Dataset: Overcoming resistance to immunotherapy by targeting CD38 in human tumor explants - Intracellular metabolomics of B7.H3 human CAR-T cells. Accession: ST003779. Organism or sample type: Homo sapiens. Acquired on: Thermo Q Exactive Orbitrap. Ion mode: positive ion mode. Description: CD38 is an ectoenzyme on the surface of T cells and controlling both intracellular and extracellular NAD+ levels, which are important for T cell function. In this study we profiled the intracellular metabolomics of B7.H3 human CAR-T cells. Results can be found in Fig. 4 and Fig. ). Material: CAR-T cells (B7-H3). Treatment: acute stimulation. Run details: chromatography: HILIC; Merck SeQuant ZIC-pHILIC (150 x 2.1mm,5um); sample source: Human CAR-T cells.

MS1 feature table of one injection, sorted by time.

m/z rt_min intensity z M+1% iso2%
186.040 11.88 3.2e5 - - -
369.054 11.90 1.5e6 1 12 -
712.078 11.90 4.0e5 - - -
267.119 11.90 3.4e5 - - -
257.077 11.92 4.7e5 - - -
329.060 11.92 3.2e5 - - -
195.077 11.94 4.9e5 - - -
308.585 11.94 3.9e5 - - -
310.087 11.96 1.4e6 2 21 -
164.067 11.96 5.7e5 - - -
172.024 11.96 5.4e5 - - -
265.103 11.96 4.7e5 - - -
289.067 11.96 3.4e5 - - -
613.160 11.98 9.8e5 1 24 12
265.067 11.98 7.8e5 - - -
195.025 11.98 6.2e5 - - -
616.164 11.98 6.2e5 1 20 28
247.056 11.98 4.4e5 - - -
641.150 11.98 3.0e5 - - -
207.098 11.98 3.0e5 - - -
123.041 12.00 1.1e6 1 12 17
484.977 12.00 8.3e5 1 13 -
502.004 12.00 6.3e5 - - -
319.077 12.00 4.8e5 - - -
153.994 12.00 4.4e5 - - -
712.364 12.02 4.9e5 - - -
134.967 12.06 3.9e5 - - -
188.116 12.06 3.4e5 - - -
623.444 12.06 3.2e5 - - -
164.103 12.08 1.4e6 1 6 -
263.088 12.08 3.1e5 - - -
444.032 12.10 3.8e5 - - -
156.949 12.12 4.0e5 - - -
201.040 12.16 6.0e5 - - -
317.048 12.16 5.0e5 - - -
340.124 12.18 3.1e5 - - -
189.160 12.22 2.5e6 1 11 -
142.939 12.22 5.8e5 - - -
164.921 12.22 4.8e5 - - -
322.993 12.28 4.5e5 - - -
483.993 12.29 6.2e5 1 12 -
235.093 12.31 2.1e6 1 8 -
215.017 12.31 6.0e5 - - -
389.033 12.49 6.0e5 1 18 -
115.087 12.53 1.8e6 1 6 -
319.077 12.59 5.3e5 - - -
134.101 12.59 3.2e5 - - -
144.102 12.77 1.4e6 1 8 -
261.121 12.79 3.7e5 - - -
255.098 12.87 3.3e5 - - -
309.079 12.93 1.3e6 1 9 5
523.999 12.97 7.9e5 1 13 -
203.103 13.24 1.8e6 - - -
857.472 13.32 4.0e5 - - -
235.129 13.32 3.6e5 - - -
101.068 13.34 3.1e5 - - -
714.978 13.40 5.2e5 - - -
147.077 13.42 1.6e6 - - -
74.097 13.42 7.7e5 - - -
90.055 13.42 7.2e5 - - -
89.071 13.42 5.9e5 - - -
262.140 13.44 7.9e5 1 16 -
779.611 13.44 6.4e5 - - -
779.338 13.44 3.8e5 - - -
179.049 13.46 3.9e5 - - -
714.811 13.50 1.2e6 - - -
84.045 13.50 7.8e5 - - -
101.068 13.50 3.5e5 - - -
659.749 13.50 3.1e5 - - -
714.561 13.52 1.0e6 - - -
101.074 13.54 5.6e5 - - -
659.826 13.54 3.8e5 - - -
714.644 13.56 1.3e6 - - -
779.429 13.56 6.4e5 - - -
779.702 13.56 6.1e5 - - -
779.793 13.56 5.0e5 - - -
102.068 13.56 4.5e5 - - -
84.081 13.56 4.5e5 - - -
101.075 13.58 4.7e5 - - -
129.102 13.58 3.1e5 - - -
714.728 13.60 1.3e6 - - -
715.061 13.60 3.9e5 - - -
154.124 13.62 1.3e6 - - -
714.895 13.62 8.4e5 - - -
154.130 13.62 3.3e5 - - -
218.187 13.64 2.2e6 - - -
90.095 13.64 7.2e5 - - -
779.520 13.64 6.3e5 - - -
136.100 13.64 6.0e5 - - -
88.087 13.64 5.4e5 - - -
199.091 13.64 4.5e5 - - -
714.394 13.64 4.3e5 - - -
128.071 13.64 3.2e5 - - -
248.124 13.66 1.1e6 - - -
779.885 13.66 3.1e5 - - -
714.477 13.68 7.2e5 - - -
135.088 13.70 5.1e5 - - -
344.059 13.72 7.6e5 1 12 -
857.270 13.72 3.0e5 - - -
322.077 13.74 8.4e5 1 14 -
